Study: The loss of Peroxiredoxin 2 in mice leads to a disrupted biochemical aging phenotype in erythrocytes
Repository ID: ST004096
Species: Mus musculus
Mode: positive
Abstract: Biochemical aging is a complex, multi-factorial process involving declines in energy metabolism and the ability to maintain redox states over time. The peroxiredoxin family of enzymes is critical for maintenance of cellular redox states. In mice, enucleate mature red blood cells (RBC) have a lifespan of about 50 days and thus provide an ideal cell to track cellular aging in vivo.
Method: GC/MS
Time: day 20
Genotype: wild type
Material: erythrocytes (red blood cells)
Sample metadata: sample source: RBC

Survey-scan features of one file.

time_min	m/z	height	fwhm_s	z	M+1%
16.03	323.6	6.8e4	1	-	-
16.03	220.3	6.6e4	2	-	-
16.04	72.3	2.8e5	2	-	-
16.05	119.1	9.8e4	1	1	11
16.06	339.3	7.7e4	1	-	-
16.06	71.3	6.7e4	2	-	-
16.06	280.4	1.3e5	2	-	-
16.06	325.7	6.2e4	2	-	-
16.06	190.4	9.1e4	2	-	-
16.06	77.1	6.4e4	3	-	-
16.07	96.7	9.8e4	1	-	-
16.07	279.9	9.3e4	3	-	-
16.07	149.3	6.4e4	2	-	-
16.07	75.0	1.6e5	12	-	-
16.07	356.1	9.1e4	2	-	-
16.08	148.1	1.1e5	12	-	-
16.08	55.1	1.0e5	3	-	-
16.08	204.3	9.0e4	4	-	-
16.08	121.1	6.0e4	1	-	-
16.08	96.1	2.1e5	7	-	-
16.09	279.3	1.1e5	1	-	-
16.09	203.9	9.8e4	1	-	-
16.09	342.7	7.8e4	2	-	-
16.10	149.1	8.7e4	13	-	-
16.10	415.0	9.2e4	1	-	-
16.10	340.0	7.3e4	2	-	-
16.10	430.1	6.4e4	4	-	-
16.11	205.2	1.7e5	6	-	-
16.11	356.2	7.4e4	2	-	-
16.11	280.4	2.5e5	5	-	-
16.11	340.3	1.3e5	2	-	-
16.11	163.2	1.1e5	1	-	-
16.11	253.1	8.2e4	3	-	-
16.11	339.0	6.0e4	4	-	-
16.11	355.4	8.9e4	1	-	-
16.12	146.3	9.7e4	4	-	-
16.12	343.1	1.3e5	4	-	-
16.13	69.0	6.5e4	2	-	-
16.13	95.4	7.9e4	1	-	-
16.13	145.8	7.8e4	2	-	-
16.13	221.1	1.6e5	7	-	-
16.13	311.4	6.5e4	1	-	-
16.13	223.2	6.1e4	3	-	-
16.14	115.1	7.2e4	3	-	-
16.15	265.3	7.1e4	2	-	-
16.15	417.2	6.7e4	1	-	-
16.15	342.0	2.2e5	2	-	-
16.16	279.3	7.0e4	1	-	-
16.16	197.1	6.5e4	3	-	-
16.16	326.1	1.2e5	7	-	-
16.16	268.0	7.7e4	1	-	-
16.16	179.1	7.2e4	5	-	-
16.16	266.1	8.7e4	2	-	-
16.17	177.0	1.1e5	2	-	-
16.17	59.1	8.5e4	4	-	-
16.18	103.1	7.8e4	1	-	-
16.18	356.1	7.2e4	2	-	-
16.18	71.8	7.1e4	2	-	-
16.18	195.2	6.6e4	5	-	-
16.18	145.2	1.0e5	2	-	-
16.18	325.7	7.3e4	5	-	-
16.19	429.0	1.7e5	5	-	-
16.19	356.9	6.7e4	1	-	-
16.19	269.0	6.2e4	2	-	-
16.21	204.3	8.9e4	2	-	-
16.21	340.4	1.1e5	3	-	-
16.21	194.2	7.9e4	2	-	-
16.21	268.0	7.7e4	1	-	-
16.21	219.2	6.1e4	3	-	-
16.22	429.0	1.4e5	2	-	-
16.22	431.0	6.6e4	2	-	-
16.22	97.0	1.0e5	3	-	-
16.22	430.2	8.5e4	5	1	45
16.23	72.3	1.5e5	3	-	-
16.23	119.0	9.8e4	2	-	-
16.23	343.3	8.5e4	2	-	-
16.23	133.5	7.7e4	2	-	-
16.23	264.6	6.5e4	3	-	-
16.23	248.8	6.0e4	2	-	-
16.23	357.2	7.5e4	2	-	-
16.24	223.3	6.1e4	4	-	-
16.25	253.3	7.9e4	2	-	-
16.25	280.5	1.0e5	2	-	-
16.25	279.5	7.4e4	1	-	-
16.25	295.2	6.1e4	4	-	-
16.26	135.1	1.0e5	10	-	-
16.26	430.1	8.6e4	4	1	38
16.26	204.0	7.2e4	5	-	-
16.27	118.8	7.7e4	2	-	-
16.27	132.2	6.7e4	3	-	-
16.27	85.2	6.6e4	1	-	-
16.27	131.3	6.0e4	3	-	-
16.28	355.2	1.7e5	10	-	-
16.28	204.6	1.1e5	2	-	-
16.28	148.2	1.3e5	7	-	-
16.28	115.2	6.1e4	3	-	-
16.28	280.4	1.3e5	3	-	-
16.28	340.4	1.1e5	2	-	-
16.28	77.1	7.1e4	3	-	-
16.28	210.1	7.1e4	6	-	-
16.29	197.1	1.0e5	2	-	-
16.29	401.1	6.2e4	5	-	-
16.30	267.1	2.1e5	3	-	-
16.30	327.3	1.2e5	2	-	-
16.30	269.3	8.4e4	2	1	19
16.30	96.8	7.9e4	2	-	-
16.30	133.8	7.0e4	2	-	-
16.30	220.3	6.6e4	2	-	-
16.30	279.4	6.2e4	1	-	-
16.30	134.2	6.1e4	3	-	-
16.31	205.7	1.6e5	2	-	-
16.31	179.1	7.7e4	2	-	-
16.31	59.1	7.2e4	2	-	-
16.31	280.1	1.0e5	7	-	-
16.32	132.2	7.1e4	2	-	-
16.32	239.0	6.6e4	3	-	-
16.32	145.9	8.4e4	5	-	-
16.33	72.2	1.5e5	5	-	-
16.33	118.9	8.0e4	2	-	-
16.33	69.1	6.0e4	1	-	-
16.33	249.0	1.3e5	2	-	-
16.33	266.1	8.8e4	2	-	-
16.33	253.1	8.2e4	5	-	-
16.34	104.9	7.1e4	2	-	-
16.34	163.0	6.1e4	3	-	-
16.34	132.4	7.7e4	2	-	-
16.34	324.1	7.3e4	1	-	-
16.34	203.2	6.4e4	1	-	-
16.35	325.0	1.8e5	2	-	-
16.35	356.1	9.5e4	1	-	-
16.35	266.6	8.2e4	2	-	-
16.35	431.1	6.9e4	1	-	-
16.35	268.2	6.3e4	4	-	-
16.38	415.0	9.6e4	3	-	-
16.38	430.1	8.4e4	6	-	-
16.38	401.0	7.8e4	1	-	-
16.39	77.0	6.7e4	4	-	-
16.39	129.1	1.4e5	2	-	-
16.39	176.8	1.2e5	4	-	-
16.39	103.0	1.0e5	1	-	-
16.39	310.4	9.3e4	3	-	-
16.39	131.2	8.2e4	7	-	-
16.39	284.2	6.1e4	2	-	-
16.40	75.1	1.7e5	10	-	-
16.40	340.4	1.0e5	2	-	-
16.40	55.2	9.6e4	2	-	-
16.40	121.1	7.2e4	2	-	-
16.40	95.2	6.7e4	3	-	-
16.40	149.3	6.0e4	2	-	-
16.40	279.8	9.8e4	4	-	-
16.40	313.0	7.5e4	2	-	-
16.40	223.2	6.9e4	3	-	-
16.40	253.0	6.5e4	1	-	-
16.40	128.2	6.4e4	2	-	-
16.41	354.7	8.3e4	3	-	-
16.41	190.2	6.9e4	8	-	-
16.41	179.1	6.7e4	3	-	-
16.41	325.0	1.5e5	3	-	-
16.41	326.1	1.3e5	2	-	-
16.41	71.1	6.2e4	2	-	-
16.42	206.3	2.5e5	1	-	-
16.42	72.4	2.4e5	3	-	-
16.42	342.2	1.6e5	3	-	-
16.43	339.5	6.1e4	2	-	-
16.43	250.2	7.1e4	4	-	-
16.43	432.3	6.3e4	4	-	-
16.43	71.4	6.1e4	1	-	-
16.43	429.1	1.5e5	12	-	-
16.43	146.3	1.1e5	1	-	-
16.44	295.1	9.9e4	1	-	-
16.44	251.1	7.6e4	2	-	-
16.44	431.2	7.1e4	1	-	-
16.45	119.1	9.7e4	6	-	-
16.45	327.0	1.8e5	2	-	-
16.45	146.0	8.7e4	2	-	-
16.45	428.8	7.5e4	1	-	-
16.45	117.1	6.3e4	2	-	-
16.45	105.2	6.1e4	1	-	-
16.46	95.8	1.7e5	2	-	-
16.46	205.6	1.6e5	8	-	-
16.46	249.1	1.0e5	4	-	-
16.47	132.5	9.6e4	6	-	-
16.47	266.6	7.6e4	2	-	-
16.48	340.4	1.5e5	6	-	-
16.48	96.5	1.4e5	1	-	-
16.48	327.9	1.0e5	1	-	-
16.48	279.5	8.2e4	2	-	-
16.49	431.2	6.0e4	2	-	-
16.50	344.1	6.0e4	2	-	-
16.50	313.2	9.3e4	1	-	-
16.52	96.0	2.5e5	3	-	-
16.52	77.1	8.1e4	4	-	-
16.52	71.1	6.6e4	4	-	-
16.52	401.1	7.7e4	3	-	-
16.52	269.2	7.7e4	1	-	-
16.53	192.2	1.5e5	5	-	-
16.54	430.1	1.1e5	3	1	45
16.54	116.8	6.1e4	5	-	-
16.54	415.2	8.3e4	2	-	-
16.55	280.1	1.6e5	2	-	-
16.55	325.0	1.2e5	4	-	-
16.55	210.1	9.1e4	2	-	-
16.55	97.1	8.4e4	1	-	-
16.55	280.5	2.7e5	2	-	-
16.55	205.1	1.4e5	4	-	-
16.56	340.2	1.1e5	2	-	-
16.56	95.5	6.8e4	1	-	-
16.56	134.0	7.9e4	1	-	-
16.56	253.1	7.6e4	10	-	-
16.56	164.1	6.8e4	1	-	-
16.57	59.1	9.5e4	4	-	-
16.57	177.0	1.0e5	4	-	-
16.57	266.1	8.7e4	2	-	-
16.57	163.1	8.0e4	4	-	-
16.58	194.2	6.8e4	3	-	-
16.58	121.1	6.5e4	2	-	-
16.58	165.1	6.2e4	3	-	-
16.59	205.4	1.4e5	3	-	-
16.59	266.8	1.2e5	4	-	-
16.59	324.9	1.1e5	3	-	-
16.59	135.1	1.2e5	6	-	-
16.59	145.9	8.1e4	2	-	-
16.60	194.0	7.9e4	1	-	-
16.60	267.1	1.8e5	8	-	-
16.60	190.0	8.1e4	1	-	-
16.60	176.3	6.9e4	4	-	-
16.60	72.1	1.0e5	6	-	-
16.60	326.1	9.1e4	6	-	-
16.60	279.4	8.1e4	4	-	-
16.61	343.1	1.2e5	3	-	-
16.61	219.0	9.5e4	2	-	-
16.61	355.1	1.6e5	8	-	-
16.61	356.2	7.8e4	2	-	-
16.61	264.8	7.3e4	2	-	-
16.62	179.3	6.5e4	3	-	-
16.62	222.2	7.3e4	3	-	-
16.62	221.1	2.2e5	1	-	-
16.63	204.7	1.0e5	3	-	-
16.63	120.5	7.2e4	1	-	-
16.63	204.2	6.3e4	2	-	-
16.64	194.2	7.8e4	3	-	-
16.65	342.5	1.3e5	2	-	-
16.65	133.3	7.6e4	2	-	-
16.65	203.2	6.5e4	2	-	-
16.65	176.8	1.1e5	1	-	-
16.66	197.3	8.5e4	1	-	-
16.66	328.0	6.2e4	2	-	-
16.67	192.9	9.8e4	2	-	-
16.67	278.9	6.8e4	1	-	-
16.67	430.2	8.2e4	2	-	-
16.68	253.1	9.8e4	3	-	-
16.68	55.1	6.3e4	2	-	-
16.68	76.6	6.2e4	2	-	-
16.68	146.3	6.7e4	4	-	-
16.68	163.1	6.2e4	2	-	-
16.69	239.1	6.7e4	2	-	-
16.70	204.7	8.8e4	2	-	-
16.70	223.1	6.5e4	1	-	-
16.72	219.1	6.7e4	4	-	-
16.72	134.1	6.0e4	2	-	-
16.72	429.0	1.2e5	2	-	-
16.72	190.3	6.6e4	1	-	-
16.73	355.2	1.3e5	2	-	-
16.73	280.3	1.2e5	2	-	-
16.73	145.8	8.2e4	4	-	-
16.73	329.1	6.9e4	2	-	-
16.73	194.2	6.4e4	2	-	-
16.74	72.3	1.7e5	3	-	-
16.74	415.1	1.0e5	2	-	-
16.74	77.0	8.8e4	1	-	-
16.74	221.7	8.4e4	2	-	-
16.74	135.1	8.3e4	3	-	-
16.74	119.0	1.2e5	1	-	-
16.74	251.1	7.8e4	5	-	-
16.74	78.1	6.6e4	2	-	-
16.75	295.1	7.1e4	1	-	-
16.76	96.3	1.6e5	2	-	-
16.76	204.2	6.5e4	1	-	-
16.76	223.2	6.2e4	1	-	-
16.76	179.1	6.0e4	2	-	-
16.76	149.2	1.1e5	1	-	-
16.76	430.0	8.8e4	2	-	-
16.76	339.9	7.1e4	4	-	-
16.77	264.8	8.5e4	2	-	-
16.77	219.2	7.1e4	2	-	-
16.77	401.4	6.0e4	2	-	-
16.77	190.8	2.0e5	2	-	-
16.78	163.0	7.6e4	1	-	-
16.78	279.7	6.4e4	6	-	-
16.78	72.0	1.2e5	2	-	-
16.78	327.9	9.0e4	2	-	-
16.79	205.0	1.4e5	3	-	-
16.79	132.5	9.8e4	2	-	-
16.79	146.4	1.5e5	2	-	-
16.79	71.1	8.1e4	3	-	-
16.79	324.4	6.3e4	3	-	-
16.80	205.3	1.8e5	3	-	-
16.80	340.3	1.0e5	2	-	-
16.80	265.1	1.2e5	5	-	-
16.80	72.4	1.8e5	1	-	-
16.80	278.5	6.3e4	1	-	-
16.81	354.9	1.1e5	1	-	-
16.81	204.1	7.7e4	3	-	-
16.81	177.1	1.2e5	4	-	-
16.81	145.0	8.6e4	1	-	-
16.81	251.0	8.3e4	4	-	-
16.82	475.0	6.3e4	2	-	-
16.82	283.1	2.0e5	19	-	-
16.83	249.1	8.1e4	3	-	-
16.83	210.1	6.8e4	4	-	-
16.83	357.2	6.2e4	2	-	-
16.83	279.3	9.3e4	2	-	-
16.84	96.5	1.1e5	2	-	-
16.84	339.9	8.3e4	3	-	-
16.84	117.1	7.4e4	1	-	-
16.84	340.4	1.1e5	2	-	-
16.85	280.5	1.5e5	2	-	-
16.85	295.2	9.1e4	1	-	-
16.85	190.3	7.9e4	1	-	-
16.85	268.1	6.7e4	7	-	-
16.85	163.2	6.3e4	2	-	-
16.85	204.6	1.1e5	3	-	-
16.85	118.8	6.1e4	2	-	-
16.86	355.1	1.5e5	12	-	-
16.86	325.3	1.0e5	1	-	-
16.86	165.1	6.5e4	2	-	-
16.87	266.1	9.7e4	8	-	-
16.87	222.1	6.9e4	2	-	-
16.87	179.3	6.3e4	1	-	-
16.87	146.2	9.8e4	3	-	-
16.87	203.1	7.1e4	3	-	-
16.87	210.1	6.4e4	3	-	-
16.87	131.1	8.0e4	1	-	-
16.87	356.1	6.4e4	2	-	-
16.88	95.1	7.0e4	6	-	-
16.88	59.2	6.5e4	1	-	-
16.89	88.9	6.6e4	1	-	-
16.89	146.5	1.1e5	1	-	-
16.89	204.0	7.7e4	1	-	-
16.89	293.1	6.0e4	2	-	-
16.90	79.0	6.1e4	1	-	-
16.90	148.1	1.4e5	3	-	-
16.90	119.1	7.7e4	2	-	-
16.90	431.1	6.9e4	2	-	-
16.91	189.0	6.9e4	1	-	-
16.91	134.2	6.0e4	4	-	-
16.91	206.0	2.5e5	2	-	-
16.91	192.3	8.2e4	3	-	-
16.91	115.1	6.7e4	3	-	-
16.92	72.3	1.9e5	1	-	-
16.92	338.8	6.0e4	6	-	-
16.92	195.1	6.8e4	2	-	-
16.92	203.0	6.1e4	3	-	-
16.92	205.0	1.6e5	5	-	-
16.92	253.0	8.1e4	1	-	-
16.93	132.7	1.2e5	4	-	-
16.93	194.0	6.8e4	2	-	-
16.93	356.3	6.2e4	2	-	-
16.94	356.0	7.0e4	2	-	-
16.94	250.3	6.7e4	2	-	-
16.94	162.9	6.3e4	2	-	-
16.95	135.1	1.1e5	2	-	-
16.95	118.9	6.1e4	2	-	-
16.95	204.1	8.3e4	3	-	-
16.95	354.6	7.5e4	2	-	-
16.95	95.4	6.1e4	2	-	-
16.96	269.1	6.6e4	2	-	-
16.96	431.3	6.2e4	1	-	-
16.96	223.1	6.9e4	1	-	-
16.97	266.2	7.5e4	1	-	-
16.97	219.1	7.0e4	2	-	-
16.97	87.0	6.9e4	2	-	-
16.97	55.1	6.9e4	1	-	-
16.97	250.8	6.8e4	2	-	-
16.98	430.1	8.4e4	6	-	-
16.98	264.5	7.0e4	2	-	-
16.99	205.5	2.3e5	9	-	-
16.99	95.8	1.5e5	2	-	-
16.99	59.1	9.0e4	4	-	-
16.99	118.9	9.0e4	3	-	-
17.00	149.2	1.2e5	3	-	-
17.00	177.3	7.0e4	2	-	-
17.00	162.7	6.0e4	2	-	-
17.01	205.1	1.6e5	9	-	-
17.01	429.1	1.4e5	5	-	-
17.01	325.8	1.1e5	2	-	-
17.01	295.2	6.8e4	1	-	-
17.02	57.1	6.7e4	1	-	-
17.02	145.8	6.3e4	1	-	-
17.02	280.2	7.9e4	3	-	-
17.02	117.0	7.3e4	1	-	-
17.02	163.2	6.7e4	2	-	-
17.02	179.1	6.0e4	2	-	-
17.02	190.8	2.8e5	2	-	-
17.02	93.1	6.6e4	1	-	-
17.03	165.0	7.7e4	1	-	-
17.03	324.2	6.1e4	2	-	-
17.04	87.3	6.1e4	1	-	-
17.05	146.2	1.3e5	1	-	-
17.05	194.6	7.1e4	1	-	-
